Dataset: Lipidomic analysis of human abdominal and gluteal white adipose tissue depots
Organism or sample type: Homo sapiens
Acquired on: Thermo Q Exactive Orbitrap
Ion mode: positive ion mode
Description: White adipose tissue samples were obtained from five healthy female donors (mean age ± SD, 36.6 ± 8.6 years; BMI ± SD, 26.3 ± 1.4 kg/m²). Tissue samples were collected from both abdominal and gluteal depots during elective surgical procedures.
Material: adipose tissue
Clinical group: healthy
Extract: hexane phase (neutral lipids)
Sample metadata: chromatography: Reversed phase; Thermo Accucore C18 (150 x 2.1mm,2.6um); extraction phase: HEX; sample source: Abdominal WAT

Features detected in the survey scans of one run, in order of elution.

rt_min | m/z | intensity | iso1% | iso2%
24.41 | 610.542 | 4.6e5 | - | -
24.41 | 1188.016 | 1.6e5 | 107 | -
24.45 | 1161.998 | 4.8e5 | 91 | -
24.45 | 883.809 | 3.8e5 | - | -
24.45 | 1068.014 | 2.3e5 | - | -
24.45 | 784.754 | 1.9e5 | - | -
24.45 | 365.106 | 1.8e5 | - | -
24.45 | 844.741 | 1.7e5 | - | -
24.45 | 681.484 | 1.7e5 | - | -
24.49 | 1157.042 | 1.4e6 | 79 | -
24.49 | 961.819 | 7.6e5 | 42 | -
24.49 | 1023.809 | 4.3e5 | - | -
24.49 | 468.390 | 4.3e5 | - | -
24.49 | 545.461 | 1.8e5 | - | -
24.49 | 549.415 | 1.2e5 | - | -
24.54 | 1033.838 | 1.5e6 | 60 | 21
24.54 | 904.871 | 8.1e5 | 65 | -
24.54 | 661.613 | 7.2e5 | 56 | -
24.54 | 482.406 | 6.0e5 | - | -
24.54 | 1105.009 | 4.9e5 | 74 | 33
24.54 | 1101.828 | 4.1e5 | 63 | -
24.54 | 961.767 | 3.8e5 | - | -
24.54 | 1050.826 | 3.7e5 | 70 | -
24.54 | 1032.953 | 3.4e5 | 88 | -
24.54 | 1169.815 | 2.9e5 | - | -
24.54 | 1109.964 | 1.7e5 | - | -
24.54 | 702.537 | 1.2e5 | - | -
24.58 | 821.796 | 1.1e6 | 61 | 23
24.58 | 859.753 | 4.3e5 | 51 | -
24.58 | 447.279 | 4.1e5 | - | -
24.58 | 1016.954 | 3.1e5 | 56 | -
24.58 | 1059.854 | 2.7e5 | - | -
24.58 | 637.560 | 1.1e5 | - | -
24.63 | 901.807 | 1.5e6 | - | -
24.63 | 970.915 | 1.4e6 | 61 | -
24.63 | 917.875 | 1.4e6 | - | -
24.63 | 820.740 | 1.1e6 | - | -
24.63 | 1007.838 | 1.1e6 | 63 | -
24.63 | 796.740 | 1.1e6 | - | -
24.63 | 794.724 | 7.6e5 | 62 | -
24.63 | 949.856 | 6.3e5 | 75 | -
24.63 | 488.396 | 5.4e5 | 32 | -
24.63 | 921.827 | 4.6e5 | 61 | -
24.63 | 890.818 | 3.9e5 | - | -
24.63 | 570.458 | 3.8e5 | - | -
24.63 | 1026.939 | 2.7e5 | 83 | -
24.63 | 975.870 | 2.7e5 | - | -
24.63 | 277.129 | 2.6e5 | - | -
24.63 | 758.223 | 2.5e5 | - | -
24.63 | 453.326 | 2.3e5 | - | -
24.63 | 584.474 | 1.9e5 | - | -
24.63 | 808.741 | 1.9e5 | - | -
24.63 | 834.757 | 1.7e5 | - | -
24.63 | 770.851 | 1.6e5 | - | -
24.67 | 852.840 | 9.9e5 | 60 | -
24.67 | 1131.025 | 9.6e5 | 78 | -
24.67 | 1135.979 | 3.7e5 | 75 | 39
24.67 | 863.791 | 2.4e5 | - | -
24.67 | 916.791 | 1.8e5 | - | -
24.67 | 268.212 | 1.5e5 | - | -
24.67 | 299.258 | 1.5e5 | - | -
24.67 | 641.468 | 1.5e5 | - | -
24.67 | 825.693 | 1.3e5 | - | -
24.71 | 1017.884 | 3.6e5 | 48 | -
24.71 | 939.912 | 2.2e5 | - | -
24.76 | 934.960 | 1.3e6 | 56 | -
24.76 | 935.008 | 6.9e5 | 57 | -
24.76 | 1024.816 | 4.2e5 | 61 | -
24.76 | 1006.939 | 4.0e5 | 87 | -
24.76 | 965.912 | 2.5e5 | - | -
24.76 | 811.759 | 1.4e5 | - | -
24.76 | 772.274 | 1.3e5 | - | -
24.80 | 1007.824 | 1.5e6 | 70 | 25
24.80 | 605.551 | 7.6e5 | 41 | -
24.80 | 633.582 | 6.3e5 | 48 | -
24.80 | 997.797 | 5.2e5 | 63 | 47
24.80 | 1075.807 | 5.0e5 | 68 | -
24.80 | 635.598 | 4.7e5 | 52 | -
24.80 | 862.787 | 3.9e5 | - | -
24.80 | 1143.790 | 2.6e5 | - | -
24.80 | 838.785 | 2.3e5 | - | -
24.80 | 850.821 | 2.1e5 | - | -
24.80 | 1144.811 | 2.1e5 | - | -
24.80 | 1133.766 | 1.9e5 | - | -
24.80 | 281.248 | 1.8e5 | - | -
24.80 | 1145.040 | 1.7e5 | - | -
24.80 | 285.243 | 1.4e5 | - | -
24.85 | 300.290 | 3.0e5 | - | -
24.85 | 866.814 | 2.1e5 | - | -
24.89 | 1038.939 | 4.7e5 | 55 | -
24.89 | 273.262 | 1.6e5 | - | -
24.94 | 895.810 | 9.2e5 | 63 | -
24.94 | 1171.056 | 2.4e5 | 79 | -
24.94 | 819.728 | 1.3e5 | - | -
24.94 | 315.253 | 1.2e5 | - | -
24.98 | 995.840 | 6.2e5 | 63 | -
25.03 | 946.875 | 8.1e5 | - | -
25.03 | 1005.884 | 7.9e5 | 73 | 34
25.03 | 1069.027 | 5.7e5 | 79 | -
25.03 | 1021.905 | 4.2e5 | - | -
25.03 | 1040.959 | 4.0e5 | 80 | -
25.03 | 1185.076 | 3.5e5 | 95 | -
25.03 | 619.603 | 2.4e5 | - | -
25.03 | 1091.012 | 2.4e5 | - | -
25.03 | 951.832 | 2.1e5 | 86 | -
25.03 | 1190.029 | 1.8e5 | - | -
25.07 | 857.796 | 2.7e5 | - | -
25.07 | 839.790 | 1.0e5 | - | -
25.12 | 998.797 | 1.7e5 | - | -
25.12 | 740.677 | 1.3e5 | - | -
25.12 | 364.342 | 1.3e5 | - | -
25.17 | 607.567 | 1.3e6 | 45 | -
25.17 | 970.916 | 7.9e5 | 77 | -
25.17 | 982.811 | 5.2e5 | - | -
25.17 | 909.777 | 4.3e5 | - | -
25.17 | 1164.013 | 3.4e5 | 94 | -
25.17 | 371.163 | 3.1e5 | - | -
25.17 | 971.778 | 2.6e5 | - | -
25.17 | 354.285 | 2.6e5 | - | -
25.17 | 980.922 | 2.3e5 | - | -
25.17 | 975.873 | 2.3e5 | - | -
25.17 | 1145.041 | 1.9e5 | - | -
25.17 | 571.462 | 1.3e5 | - | -
25.17 | 493.123 | 1.3e5 | - | -
25.17 | 344.866 | 1.1e5 | - | -
25.21 | 1043.012 | 8.3e5 | 79 | 27
25.21 | 1159.058 | 8.1e5 | 76 | 37
25.21 | 864.840 | 6.8e5 | 69 | -
25.21 | 1064.993 | 2.6e5 | - | -
25.21 | 870.798 | 1.6e5 | - | -
25.21 | 459.302 | 1.1e5 | - | -
25.26 | 969.825 | 5.1e5 | 57 | -
25.26 | 593.586 | 3.8e5 | - | -
25.26 | 384.208 | 2.5e5 | - | -
25.26 | 875.842 | 2.2e5 | - | -
25.26 | 265.180 | 1.0e5 | - | -
25.26 | 702.538 | 1.0e5 | - | -
25.30 | 898.733 | 1.3e5 | - | -
25.35 | 920.862 | 1.6e6 | 67 | -
25.35 | 925.816 | 3.6e5 | - | -
25.35 | 343.132 | 2.0e5 | - | -
25.35 | 425.135 | 1.9e5 | - | -
25.35 | 651.868 | 1.3e5 | - | -
25.39 | 1061.867 | 6.7e5 | 73 | -
25.39 | 1133.042 | 5.5e5 | 77 | -
25.39 | 1028.955 | 4.7e5 | 67 | -
25.39 | 689.645 | 2.9e5 | - | -
25.39 | 1137.995 | 2.4e5 | 85 | -
25.39 | 1051.839 | 2.2e5 | - | -
25.39 | 439.151 | 1.4e5 | - | -
25.39 | 798.748 | 1.3e5 | - | -
25.39 | 479.263 | 1.1e5 | - | -
25.44 | 526.432 | 5.2e5 | - | -
25.44 | 989.011 | 4.6e5 | 66 | -
25.44 | 613.561 | 4.1e5 | - | -
25.44 | 932.901 | 3.5e5 | 66 | -
25.44 | 283.264 | 2.9e5 | - | -
25.44 | 604.538 | 2.0e5 | - | -
25.44 | 1060.979 | 1.9e5 | - | -
25.44 | 313.366 | 1.5e5 | - | -
25.44 | 252.189 | 1.4e5 | - | -
25.44 | 336.311 | 1.2e5 | - | -
25.48 | 516.427 | 1.0e6 | 34 | -
25.48 | 977.886 | 9.1e5 | 64 | -
25.48 | 357.147 | 4.0e5 | - | -
25.48 | 1036.875 | 2.2e5 | - | -
25.48 | 644.495 | 1.4e5 | - | -
25.48 | 442.370 | 1.3e5 | - | -
25.48 | 261.111 | 1.3e5 | - | -
25.48 | 431.918 | 1.1e5 | - | -
25.53 | 584.526 | 3.5e5 | - | -
25.53 | 949.856 | 3.2e5 | - | -
25.53 | 897.731 | 2.1e5 | - | -
25.53 | 903.745 | 1.2e5 | - | -
25.53 | 889.805 | 1.1e5 | - | -
25.57 | 887.786 | 1.9e5 | - | -
25.57 | 552.198 | 1.0e5 | - | -
25.61 | 927.835 | 1.1e6 | 68 | 34
25.61 | 924.886 | 9.7e5 | 28 | -
25.61 | 870.758 | 1.4e5 | - | -
25.61 | 300.202 | 9.3e4 | - | -
25.66 | 1035.858 | 6.1e5 | 64 | -
25.66 | 906.887 | 4.3e5 | 59 | -
25.66 | 963.833 | 3.0e5 | - | -
25.66 | 1025.826 | 2.3e5 | - | -
25.66 | 1052.841 | 1.8e5 | - | -
25.66 | 385.179 | 1.5e5 | - | -
25.66 | 1103.841 | 1.4e5 | - | -
25.66 | 767.697 | 1.3e5 | - | -
25.66 | 826.699 | 1.0e5 | - | -
25.66 | 459.302 | 9.6e4 | - | -
25.70 | 911.842 | 1.7e5 | - | -
25.70 | 895.715 | 1.0e5 | - | -
25.79 | 918.887 | 9.3e5 | 63 | -
25.79 | 923.842 | 5.4e5 | - | -
25.79 | 436.343 | 5.0e5 | - | -
25.79 | 698.594 | 1.2e5 | - | -
25.84 | 951.873 | 1.6e6 | 69 | 22
25.84 | 383.205 | 1.2e6 | - | -
25.84 | 905.761 | 4.7e5 | - | -
25.84 | 1023.873 | 2.6e5 | - | -
25.84 | 647.635 | 1.6e5 | - | -
25.84 | 903.746 | 1.4e5 | - | -
25.93 | 253.180 | 1.3e5 | - | -
25.97 | 879.743 | 8.9e5 | - | -
25.97 | 853.727 | 6.5e5 | - | -
25.97 | 825.696 | 2.2e5 | - | -
25.97 | 1187.092 | 1.6e5 | 88 | -
25.97 | 437.346 | 1.4e5 | - | -
25.97 | 799.680 | 1.3e5 | - | -
25.97 | 852.717 | 1.3e5 | - | -
25.97 | 709.826 | 1.2e5 | - | -
25.97 | 923.746 | 1.2e5 | - | -
26.02 | 950.912 | 9.0e5 | 67 | -
26.02 | 957.827 | 5.3e5 | 66 | 26
26.02 | 997.859 | 2.4e5 | 79 | -
26.02 | 1149.091 | 1.8e5 | - | -
26.02 | 626.845 | 1.2e5 | - | -
26.02 | 750.794 | 1.1e5 | - | -
26.02 | 637.561 | 1.0e5 | - | -
26.02 | 475.310 | 9.0e4 | - | -
26.06 | 1071.045 | 1.7e5 | - | -
26.06 | 651.337 | 1.0e5 | - | -
26.16 | 1123.075 | 2.7e5 | 92 | -
26.16 | 840.820 | 1.1e5 | - | -
26.20 | 1042.975 | 8.6e5 | 79 | 46
26.20 | 1037.889 | 7.2e5 | 71 | 31
26.20 | 1047.931 | 2.9e5 | 74 | -
26.20 | 948.894 | 2.5e5 | 67 | -
26.20 | 358.201 | 1.3e5 | - | -
26.20 | 655.337 | 1.0e5 | - | -
26.20 | 553.415 | 9.2e4 | - | -
26.25 | 1097.060 | 1.7e5 | - | -
26.25 | 960.937 | 1.5e5 | - | -
26.25 | 314.278 | 9.1e4 | - | -
26.29 | 952.919 | 2.0e5 | - | -
26.29 | 819.729 | 9.1e4 | - | -
26.29 | 684.804 | 8.2e4 | - | -
26.34 | 738.661 | 8.1e4 | - | -
26.39 | 894.887 | 8.1e5 | 56 | 20
26.39 | 899.842 | 4.8e5 | 59 | 20
26.39 | 955.868 | 3.1e5 | 70 | -
26.39 | 587.547 | 1.0e5 | - | -
26.43 | 1011.873 | 9.8e5 | 68 | 32
26.43 | 934.918 | 2.3e5 | - | -
26.43 | 605.552 | 1.3e5 | - | -
26.43 | 631.810 | 8.8e4 | - | -
26.43 | 255.160 | 7.7e4 | - | -
26.48 | 415.106 | 9.0e4 | - | -
26.52 | 1030.975 | 7.4e5 | 70 | 31
26.52 | 1035.931 | 2.5e5 | 73 | -
26.57 | 946.918 | 3.0e5 | 60 | -
26.57 | 951.872 | 1.5e5 | - | -
26.57 | 337.216 | 9.3e4 | - | -
26.61 | 974.950 | 9.9e5 | 68 | -
26.61 | 979.904 | 5.7e5 | 69 | -
26.61 | 801.696 | 1.9e5 | - | -
26.61 | 828.812 | 1.1e5 | - | -
26.61 | 811.759 | 9.5e4 | - | -
26.75 | 969.884 | 1.2e6 | 67 | 24
26.75 | 855.831 | 6.1e5 | 58 | -
26.75 | 312.326 | 1.7e5 | - | -
26.75 | 1177.122 | 1.6e5 | 84 | -
26.75 | 894.864 | 1.6e5 | 83 | -
26.75 | 985.858 | 1.2e5 | - | -
26.75 | 450.359 | 1.0e5 | - | -
26.75 | 330.264 | 9.5e4 | - | -
26.75 | 882.840 | 9.3e4 | - | -
26.75 | 831.734 | 8.2e4 | 103 | -
26.80 | 948.933 | 1.3e6 | 69 | 24
26.80 | 953.888 | 6.9e5 | 72 | -
26.80 | 1009.915 | 6.1e5 | 66 | -
26.80 | 1151.106 | 4.9e5 | 82 | -
26.80 | 868.851 | 3.1e5 | 61 | -
26.80 | 828.715 | 2.2e5 | - | -
26.80 | 1173.088 | 2.1e5 | 84 | -
26.80 | 1099.076 | 1.5e5 | - | -
26.80 | 836.734 | 1.0e5 | - | -
26.80 | 773.276 | 9.3e4 | - | -
26.80 | 340.294 | 8.7e4 | - | -
26.84 | 1049.947 | 7.9e5 | 75 | 29
26.84 | 698.256 | 3.7e5 | - | -
26.84 | 251.201 | 2.8e5 | - | -
26.84 | 476.330 | 8.4e4 | - | -
26.89 | 1071.007 | 3.5e5 | 70 | -
26.89 | 760.222 | 1.4e5 | - | -
26.93 | 251.047 | 7.6e5 | - | -
26.93 | 1125.091 | 4.0e5 | 78 | -
26.93 | 447.347 | 3.4e5 | - | -
26.93 | 420.320 | 2.3e5 | - | -
26.93 | 1147.073 | 1.5e5 | - | -
26.93 | 842.834 | 1.1e5 | - | -
26.93 | 738.662 | 8.5e4 | - | -
26.93 | 475.415 | 8.1e4 | - | -
26.98 | 284.295 | 4.3e5 | - | -
26.98 | 624.237 | 4.2e5 | 57 | 41
26.98 | 827.711 | 4.1e5 | - | -
26.98 | 685.205 | 2.4e5 | - | -
26.98 | 877.729 | 2.1e5 | - | -
26.98 | 388.343 | 1.6e5 | - | -
26.98 | 983.899 | 1.4e5 | - | -
26.98 | 926.817 | 1.0e5 | - | -
26.98 | 291.872 | 1.0e5 | - | -
26.98 | 699.597 | 9.1e4 | - | -
26.98 | 415.107 | 9.0e4 | - | -
26.98 | 566.572 | 8.9e4 | - | -
26.98 | 929.837 | 8.6e4 | - | -
26.98 | 859.765 | 7.8e4 | - | -
27.02 | 978.944 | 3.8e5 | 67 | -
27.02 | 922.918 | 3.7e5 | 70 | -
27.02 | 251.001 | 3.0e5 | - | -
27.02 | 537.537 | 1.4e5 | - | -
27.02 | 364.342 | 1.2e5 | - | -
27.02 | 459.303 | 1.2e5 | - | -
27.02 | 460.364 | 1.1e5 | - | -
27.07 | 1023.931 | 1.5e6 | 78 | 29
27.07 | 610.185 | 3.8e5 | - | -
27.07 | 927.873 | 2.4e5 | 62 | -
27.07 | 740.677 | 9.9e4 | - | -
27.07 | 701.255 | 9.0e4 | - | -
27.11 | 1059.007 | 3.8e5 | 81 | -
27.11 | 540.448 | 2.7e5 | - | -
27.11 | 839.790 | 9.8e4 | - | -
27.11 | 314.278 | 9.2e4 | - | -
27.16 | 327.078 | 1.6e6 | - | -
27.16 | 313.144 | 1.5e6 | 22 | -
27.16 | 446.276 | 1.5e6 | - | -
27.16 | 418.244 | 1.4e6 | - | -
27.16 | 612.557 | 9.9e5 | - | -
27.16 | 855.742 | 8.2e5 | 59 | -
27.16 | 548.505 | 8.1e5 | 38 | -
27.16 | 829.727 | 4.4e5 | 53 | -
27.16 | 854.730 | 3.7e5 | - | -
27.16 | 273.185 | 2.7e5 | - | -
27.16 | 647.460 | 2.2e5 | 55 | -
27.16 | 851.714 | 1.9e5 | - | -
27.16 | 422.327 | 1.8e5 | - | -
27.16 | 1139.106 | 1.6e5 | - | -
27.16 | 363.253 | 1.6e5 | - | -
27.16 | 612.184 | 1.4e5 | - | -
27.16 | 892.834 | 1.2e5 | - | -
27.16 | 802.697 | 1.2e5 | - | -
27.16 | 665.462 | 9.9e4 | - | -
27.16 | 267.232 | 9.4e4 | - | -
27.16 | 255.160 | 8.2e4 | - | -
27.20 | 663.455 | 7.7e5 | - | -
27.20 | 637.306 | 2.0e5 | - | -
27.20 | 328.012 | 1.8e5 | - | -
27.20 | 319.285 | 1.1e5 | - | -
27.20 | 826.699 | 1.0e5 | - | -
27.20 | 263.082 | 1.0e5 | - | -
27.20 | 282.280 | 9.6e4 | - | -
27.20 | 514.410 | 9.3e4 | - | -
27.20 | 914.822 | 8.8e4 | - | -
27.20 | 889.807 | 8.6e4 | - | -
27.25 | 839.835 | 1.6e5 | - | -
27.25 | 359.859 | 1.2e5 | - | -
27.29 | 371.316 | 1.1e6 | - | -
27.29 | 1032.991 | 4.1e5 | 73 | -
27.29 | 1127.106 | 2.0e5 | 86 | -
27.29 | 1179.138 | 1.8e5 | 102 | -
27.29 | 896.881 | 1.8e5 | 55 | -
27.29 | 257.100 | 1.1e5 | - | -
27.29 | 502.411 | 8.7e4 | - | -
27.34 | 992.960 | 1.0e6 | 71 | 26
27.34 | 997.915 | 3.1e5 | 77 | -
27.34 | 448.351 | 1.0e5 | - | -
27.34 | 281.843 | 8.4e4 | - | -
27.38 | 1073.023 | 7.6e5 | 72 | 29
27.38 | 1153.123 | 3.1e5 | 72 | -
27.38 | 1077.978 | 2.6e5 | 79 | -
27.38 | 976.966 | 2.3e5 | 83 | -
27.38 | 1175.104 | 1.4e5 | 83 | -
27.38 | 315.253 | 1.3e5 | - | -
27.38 | 291.196 | 9.1e4 | - | -
27.38 | 332.840 | 9.1e4 | - | -
27.38 | 626.846 | 8.2e4 | - | -
27.38 | 631.810 | 7.8e4 | - | -
27.43 | 252.998 | 2.4e5 | - | -
27.43 | 257.190 | 1.8e5 | - | -
27.43 | 256.821 | 8.9e4 | - | -
27.47 | 565.568 | 2.1e5 | - | -
27.47 | 935.806 | 8.4e4 | - | -
27.47 | 670.563 | 7.3e4 | - | -
27.52 | 1006.976 | 8.6e4 | - | -
27.56 | 1047.007 | 1.1e6 | 71 | 28
27.56 | 419.316 | 7.4e5 | - | -
27.56 | 1051.962 | 3.7e5 | 79 | -
27.56 | 372.320 | 2.8e5 | - | -
27.56 | 370.129 | 2.2e5 | - | -
27.56 | 700.255 | 1.7e5 | - | -
27.56 | 411.173 | 1.7e5 | - | -
27.56 | 256.264 | 1.7e5 | - | -
27.56 | 687.202 | 7.9e4 | - | -
27.56 | 638.310 | 7.6e4 | - | -
27.56 | 460.784 | 6.5e4 | - | -
27.61 | 646.381 | 3.8e5 | - | -
27.61 | 895.716 | 1.1e5 | - | -
27.61 | 296.231 | 1.0e5 | - | -
27.65 | 474.307 | 3.8e5 | - | -
